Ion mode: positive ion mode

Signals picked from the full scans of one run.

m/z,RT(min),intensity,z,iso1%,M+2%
115.968,8.75,3.3e1,-,-,-
102.012,8.78,3.2e1,-,-,-
159.968,8.80,3.2e1,-,-,-
128.953,8.84,9.6e1,-,-,-
111.984,8.85,5.2e1,-,-,-
141.961,8.86,7.2e1,-,-,-
432.240,8.92,1.2e2,1,30,-
466.220,8.92,9.3e1,-,-,-
486.103,8.92,7.8e1,-,-,-
281.106,8.92,6.0e1,-,-,-
474.251,8.93,1.1e2,1,32,-
487.103,8.93,4.5e1,1,31,-
466.227,8.94,7.9e1,1,36,-
425.142,8.94,6.5e1,1,33,-
169.978,8.94,3.1e1,-,-,-
488.261,8.95,3.3e1,-,-,-
409.162,8.97,7.9e1,-,-,-
425.136,8.99,5.9e1,-,-,-
409.167,9.01,6.5e1,-,-,-
102.015,9.01,4.0e1,-,-,-
169.982,9.01,3.0e1,-,-,-
111.986,9.02,4.0e1,-,-,-
139.990,9.02,3.2e1,-,-,-
186.959,9.03,9.6e1,-,-,-
149.955,9.05,3.9e1,-,-,-
159.968,9.05,3.2e1,-,-,-
425.143,9.07,5.4e1,-,-,-
405.211,9.12,3.8e1,-,-,-
474.250,9.12,8.5e1,-,-,-
404.214,9.17,1.0e2,-,-,-
409.160,9.17,5.7e1,1,25,-
112.017,9.21,6.5e1,-,-,-
487.102,9.21,3.3e1,-,-,-
139.989,9.23,3.7e1,-,-,-
369.172,9.23,3.3e1,-,-,-
288.295,9.23,3.3e1,-,-,-
486.104,9.24,4.9e1,-,-,-
171.995,9.25,3.3e1,-,-,-
112.016,9.28,5.9e1,-,-,-
409.167,9.28,4.7e1,-,-,-
389.188,9.28,4.5e1,-,-,-
288.293,9.28,3.2e1,-,-,-
432.243,9.31,9.2e1,-,-,-
182.977,9.31,4.3e1,-,-,-
242.285,9.32,4.5e1,-,-,-
474.252,9.33,6.1e1,1,38,-
110.019,9.35,5.9e1,-,-,-
409.161,9.35,4.8e1,-,-,-
242.288,9.37,4.3e1,-,-,-
154.991,9.39,4.4e1,-,-,-
409.168,9.41,4.1e1,-,-,-
186.960,9.48,9.6e1,-,-,-
149.955,9.49,4.2e1,-,-,-
242.285,9.50,3.6e1,-,-,-
139.990,9.55,3.6e1,-,-,-
154.991,9.56,4.4e1,-,-,-
102.014,9.61,3.4e1,-,-,-
154.993,9.66,4.3e1,-,-,-
143.040,9.69,3.0e1,-,-,-
149.953,9.73,3.8e1,-,-,-
169.980,9.74,3.1e1,-,-,-
242.287,9.75,4.4e1,-,-,-
186.960,9.77,9.1e1,-,-,-
171.994,9.77,3.0e1,-,-,-
159.967,9.78,3.4e1,-,-,-
149.957,9.85,3.8e1,-,-,-
154.991,9.89,4.9e1,-,-,-
149.953,9.96,4.5e1,-,-,-
346.296,10.00,9.7e1,-,-,-
102.509,10.00,3.3e1,-,-,-
191.181,10.01,4.4e1,-,-,-
111.984,10.01,3.8e1,-,-,-
141.962,10.03,6.8e1,-,-,-
154.990,10.03,5.2e1,-,-,-
128.953,10.05,7.4e1,-,-,-
390.326,10.08,7.8e1,-,-,-
135.118,10.08,5.0e1,-,-,-
347.300,10.08,3.4e1,-,-,-
297.240,10.10,3.0e1,-,-,-
390.323,10.11,8.7e1,-,-,-
376.309,10.11,5.1e1,-,-,-
149.957,10.11,4.4e1,-,-,-
191.180,10.11,3.8e1,-,-,-
110.019,10.13,7.5e1,-,-,-
139.990,10.17,4.4e1,-,-,-
149.956,10.18,4.2e1,-,-,-
184.988,10.18,3.1e1,-,-,-
154.991,10.20,4.8e1,-,-,-
141.960,10.25,5.8e1,-,-,-
381.262,10.25,3.7e1,-,-,-
337.235,10.27,3.3e1,-,-,-
135.117,10.27,3.8e1,-,-,-
158.006,10.29,8.8e1,-,-,-
354.289,10.29,7.5e1,-,-,-
158.004,10.32,9.9e1,-,-,-
184.986,10.34,3.7e1,-,-,-
376.310,10.36,3.6e1,-,-,-
354.287,10.38,6.0e1,1,24,-
191.181,10.38,3.5e1,-,-,-
186.959,10.41,9.2e1,-,-,-
346.296,10.43,5.8e1,-,-,-
141.963,10.48,6.4e1,-,-,-
337.242,10.49,3.4e1,-,-,-
135.120,10.49,3.4e1,-,-,-
115.966,10.49,3.5e1,-,-,-
102.014,10.50,3.5e1,-,-,-
390.327,10.52,5.6e1,-,-,-
154.991,10.52,4.6e1,-,-,-
381.259,10.54,3.6e1,-,-,-
139.989,10.55,3.8e1,-,-,-
169.979,10.61,3.3e1,-,-,-
184.986,10.62,3.9e1,1,18,-
182.976,10.63,4.2e1,-,-,-
154.988,10.67,4.2e1,-,-,-
390.325,10.71,3.1e1,-,-,-
141.962,10.71,5.8e1,-,-,-
149.958,10.73,4.8e1,-,-,-
368.301,10.73,3.3e1,1,33,-
354.284,10.74,5.4e1,-,-,-
115.968,10.76,3.2e1,-,-,-
354.289,10.77,5.2e1,-,-,-
186.961,10.79,7.9e1,-,-,-
111.520,10.80,3.2e1,-,-,-
130.970,10.81,5.1e1,-,-,-
139.989,10.81,4.5e1,-,-,-
115.965,10.83,3.2e1,-,-,-
184.983,10.85,4.1e1,-,-,-
154.988,10.86,4.2e1,-,-,-
186.961,10.94,7.5e1,-,-,-
149.958,10.96,3.8e1,-,-,-
184.990,10.98,3.5e1,-,-,-
130.968,11.02,5.3e1,-,-,-
128.954,11.03,5.6e1,-,-,-
184.986,11.03,4.7e1,-,-,-
141.961,11.04,5.3e1,-,-,-
154.992,11.04,4.1e1,-,-,-
102.509,11.06,3.6e1,-,-,-
186.959,11.12,6.3e1,-,-,-
184.984,11.12,4.0e1,-,-,-
115.966,11.15,3.3e1,-,-,-
139.989,11.21,5.4e1,-,-,-
101.070,11.23,3.4e1,-,-,-
200.200,11.25,4.2e1,-,-,-
141.961,11.26,6.0e1,-,-,-
154.988,11.26,3.7e1,-,-,-
200.203,11.41,4.8e1,-,-,-
335.282,11.43,3.1e1,-,-,-
151.955,11.44,3.3e1,-,-,-
128.952,11.47,4.6e1,-,-,-
335.275,11.48,3.0e1,-,-,-
111.521,11.49,4.4e1,-,-,-
440.363,11.49,3.1e1,-,-,-
141.964,11.50,6.4e1,-,-,-
115.966,11.51,3.0e1,-,-,-
101.072,11.53,3.3e1,-,-,-
149.955,11.53,5.2e1,-,-,-
141.962,11.56,5.9e1,-,-,-
154.993,11.57,3.1e1,-,-,-
139.990,11.59,5.4e1,-,-,-
186.964,11.63,6.6e1,-,-,-
158.004,11.64,8.3e1,-,-,-
139.991,11.64,5.8e1,-,-,-
141.958,11.70,4.1e1,-,-,-
186.960,11.74,5.3e1,-,-,-
149.955,11.74,4.9e1,-,-,-
184.988,11.75,5.3e1,-,-,-
529.421,11.75,3.5e1,-,-,-
335.280,11.75,4.8e1,-,-,-
484.389,11.78,8.5e1,-,-,-
115.966,11.78,3.4e1,-,-,-
498.407,11.79,3.4e1,-,-,-
529.412,11.79,3.2e1,-,-,-
141.962,11.80,5.0e1,-,-,-
616.465,11.81,4.9e1,-,-,-
396.339,11.82,4.6e1,-,-,-
542.421,11.86,3.5e1,-,-,-
335.284,11.86,6.1e1,-,-,-
143.960,11.86,3.6e1,-,-,-
141.957,11.87,4.7e1,-,-,-
380.331,11.90,4.3e1,-,-,-
335.278,11.91,5.9e1,-,-,-
154.988,11.92,3.8e1,-,-,-
498.403,11.94,5.3e1,-,-,-
423.336,11.94,3.6e1,-,-,-
401.286,11.96,3.2e1,-,-,-
484.391,11.97,1.1e2,-,-,-
542.430,11.97,5.4e1,-,-,-
130.968,11.97,3.6e1,-,-,-
380.322,11.98,3.1e1,-,-,-
529.415,12.01,3.0e1,-,-,-
401.296,12.02,3.0e1,-,-,-
154.992,12.04,3.3e1,-,-,-
616.472,12.06,6.0e1,-,-,-
586.459,12.06,3.8e1,1,33,-
153.954,12.06,3.1e1,-,-,-
143.963,12.08,4.2e1,-,-,-
141.959,12.09,5.9e1,-,-,-
186.967,12.09,5.5e1,-,-,-
151.952,12.10,3.0e1,-,-,-
660.497,12.11,3.1e1,-,-,-
111.521,12.12,4.9e1,-,-,-
291.254,12.12,3.3e1,-,-,-
616.465,12.13,5.6e1,1,40,-
454.374,12.13,8.1e1,-,-,-
366.321,12.13,6.0e1,-,-,-
498.399,12.14,6.4e1,1,32,-
380.327,12.15,4.2e1,-,-,-
572.440,12.16,8.1e1,1,44,-
149.955,12.18,5.2e1,-,-,-
158.964,12.19,9.8e1,-,-,-
335.283,12.19,7.1e1,-,-,-
423.340,12.19,3.8e1,-,-,-
529.412,12.19,3.7e1,-,-,-
467.360,12.19,3.6e1,-,-,-
401.285,12.19,3.3e1,-,-,-
277.182,12.19,4.8e1,-,-,-
151.957,12.20,3.6e1,-,-,-
149.953,12.22,4.5e1,-,-,-
396.333,12.23,6.9e1,1,37,-
141.989,12.23,3.7e1,-,-,-
410.349,12.24,7.3e1,1,29,-
184.987,12.24,6.6e1,-,-,-
424.360,12.24,4.5e1,-,-,-
586.466,12.24,3.0e1,-,-,-
349.298,12.24,3.5e1,-,-,-
542.426,12.25,5.1e1,-,-,-
379.307,12.27,6.6e1,-,-,-
396.337,12.28,7.9e1,-,-,-
335.282,12.29,6.6e1,-,-,-
498.403,12.29,6.1e1,-,-,-
423.331,12.29,5.7e1,-,-,-
441.365,12.29,3.9e1,-,-,-
556.443,12.29,3.6e1,-,-,-
128.954,12.30,3.5e1,-,-,-
445.319,12.30,3.1e1,-,-,-
149.957,12.30,5.4e1,-,-,-
380.326,12.30,5.4e1,-,-,-
291.257,12.30,3.3e1,-,-,-
143.961,12.30,3.3e1,-,-,-
371.101,12.31,5.2e1,-,-,-
372.100,12.32,3.0e1,-,-,-
281.049,12.33,3.6e1,-,-,-
393.328,12.33,3.3e1,-,-,-
373.105,12.35,3.1e1,-,-,-
512.417,12.36,3.3e1,1,47,-
182.971,12.37,5.6e1,-,-,-
380.331,12.37,4.3e1,-,-,-
277.187,12.38,5.5e1,1,22,-
149.027,12.40,1.1e2,-,-,-
279.162,12.40,3.6e1,-,-,-
556.446,12.41,4.3e1,-,-,-
372.108,12.41,4.0e1,-,-,-
149.954,12.42,5.9e1,-,-,-
389.112,12.42,3.5e1,-,-,-
298.086,12.42,3.2e1,-,-,-
371.104,12.44,9.2e1,-,-,-
468.393,12.44,3.3e1,-,-,-
572.444,12.45,4.6e1,-,-,-
223.992,12.45,3.0e1,-,-,-
542.436,12.46,3.3e1,-,-,-
205.086,12.46,3.3e1,-,-,-
528.412,12.47,6.0e1,-,-,-
297.084,12.48,9.7e1,-,-,-
389.114,12.49,3.7e1,-,-,-
281.052,12.50,3.6e1,-,-,-
156.993,12.50,3.1e1,-,-,-
141.962,12.51,5.3e1,-,-,-
149.957,12.51,4.9e1,-,-,-
498.399,12.51,3.9e1,-,-,-
186.965,12.51,5.9e1,-,-,-
115.966,12.51,3.9e1,-,-,-
153.954,12.51,3.1e1,-,-,-
141.001,12.53,3.0e1,-,-,-
366.317,12.54,3.5e1,-,-,-
468.386,12.56,4.1e1,-,-,-
440.357,12.57,6.2e1,-,-,-
335.275,12.57,4.2e1,-,-,-
484.384,12.58,6.2e1,-,-,-
182.969,12.59,5.6e1,-,-,-
454.383,12.60,4.1e1,-,-,-
151.954,12.60,3.5e1,-,-,-
498.399,12.61,3.5e1,1,40,-
410.350,12.62,4.1e1,-,-,-
223.990,12.63,3.5e1,-,-,-
440.361,12.65,5.5e1,1,28,-
298.085,12.66,3.9e1,-,-,-
301.140,12.66,3.2e1,-,-,-
380.334,12.67,3.3e1,-,-,-
600.471,12.68,3.9e1,-,-,-
281.052,12.68,3.4e1,-,-,-
151.950,12.68,3.1e1,-,-,-
600.482,12.71,3.1e1,-,-,-
184.989,12.72,7.2e1,-,-,-
143.962,12.72,4.0e1,-,-,-
371.102,12.73,9.4e1,-,-,-
140.997,12.73,3.6e1,-,-,-
165.986,12.73,3.1e1,-,-,-
498.405,12.73,3.1e1,-,-,-
297.083,12.73,1.0e2,-,-,-
389.117,12.73,4.5e1,-,-,-
379.308,12.73,3.6e1,-,-,-
424.363,12.73,3.1e1,-,-,-
512.414,12.74,5.7e1,1,32,-
279.162,12.74,5.1e1,-,-,-
223.066,12.75,7.1e1,-,-,-
372.101,12.75,3.8e1,-,-,-
149.956,12.76,5.5e1,-,-,-
556.442,12.76,4.6e1,-,-,-
410.358,12.76,4.1e1,-,-,-
389.109,12.76,3.5e1,-,-,-
366.322,12.78,3.1e1,-,-,-
141.987,12.79,3.5e1,-,-,-
484.387,12.80,5.6e1,-,-,-
205.088,12.80,4.4e1,-,-,-
556.444,12.80,4.4e1,-,-,-
182.965,12.81,5.5e1,-,-,-
498.398,12.81,4.3e1,1,29,-
141.960,12.81,4.2e1,-,-,-
600.473,12.81,3.4e1,1,51,-
410.347,12.82,3.7e1,-,-,-
165.990,12.82,3.4e1,-,-,-
468.391,12.83,5.3e1,-,-,-
410.354,12.85,3.9e1,-,-,-
600.462,12.85,3.1e1,-,-,-
115.965,12.86,4.2e1,-,-,-
440.357,12.87,7.1e1,-,-,-
484.384,12.88,5.0e1,-,-,-
223.991,12.89,3.5e1,1,26,-
396.343,12.90,4.8e1,-,-,-
408.357,12.90,3.6e1,-,-,-
141.986,12.90,3.3e1,-,-,-
380.324,12.91,3.1e1,-,-,-
484.390,12.93,6.1e1,-,-,-
113.018,12.93,3.4e1,-,-,-
335.281,12.95,3.5e1,-,-,-
379.309,12.95,3.4e1,-,-,-
103.507,12.95,3.3e1,-,-,-
366.330,12.95,3.3e1,-,-,-
151.955,12.96,3.2e1,-,-,-
528.419,12.97,5.0e1,-,-,-
396.347,12.98,5.5e1,-,-,-
556.430,12.98,4.1e1,-,-,-
454.376,13.01,4.2e1,-,-,-
153.953,13.01,3.3e1,-,-,-
394.346,13.02,3.3e1,-,-,-
408.357,13.03,3.4e1,-,-,-
572.439,13.03,3.3e1,-,-,-
158.004,13.04,6.1e1,-,-,-
528.410,13.05,4.9e1,-,-,-
141.985,13.05,3.8e1,-,-,-
140.997,13.06,4.5e1,-,-,-
184.988,13.07,7.2e1,1,15,-
151.954,13.08,3.6e1,-,-,-
394.350,13.08,3.3e1,-,-,-
182.965,13.09,7.8e1,-,-,-
158.965,13.10,6.6e1,-,-,-
154.977,13.11,5.7e1,-,-,-
366.322,13.11,3.1e1,-,-,-
130.010,13.12,3.6e1,-,-,-
512.411,13.12,4.2e1,1,46,-
498.401,13.15,3.7e1,-,-,-
141.959,13.16,3.7e1,-,-,-
410.362,13.17,5.2e1,-,-,-
424.375,13.17,4.1e1,-,-,-
165.987,13.17,3.4e1,-,-,-
424.367,13.18,5.0e1,-,-,-
366.317,13.18,4.1e1,-,-,-
141.982,13.20,5.2e1,-,-,-
440.361,13.20,5.2e1,-,-,-
468.393,13.21,4.2e1,-,-,-
151.956,13.21,3.5e1,-,-,-
556.436,13.22,3.4e1,-,-,-
526.433,13.23,4.2e1,-,-,-
572.442,13.23,3.3e1,-,-,-
165.990,13.24,3.1e1,-,-,-
422.383,13.25,3.0e1,-,-,-
143.959,13.26,4.7e1,-,-,-
528.409,13.27,4.8e1,-,-,-
614.494,13.27,4.2e1,-,-,-
223.994,13.28,5.2e1,-,-,-
394.350,13.28,3.3e1,1,27,-
158.963,13.28,4.9e1,-,-,-
165.986,13.30,3.1e1,-,-,-
556.436,13.30,3.1e1,-,-,-
186.981,13.33,5.3e1,1,19,-
424.367,13.33,5.2e1,-,-,-
484.387,13.34,6.0e1,-,-,-
570.458,13.34,4.8e1,1,40,-
468.386,13.34,4.8e1,-,-,-
153.956,13.34,3.2e1,-,-,-
438.375,13.34,3.1e1,-,-,-
528.419,13.34,4.5e1,-,-,-
153.952,13.34,3.1e1,-,-,-
142.992,13.35,3.1e1,-,-,-
454.376,13.36,4.1e1,-,-,-
113.967,13.37,3.2e1,-,-,-
223.990,13.39,4.7e1,-,-,-
366.358,13.40,6.3e1,-,-,-
141.984,13.41,5.5e1,-,-,-
186.977,13.41,5.5e1,-,-,-
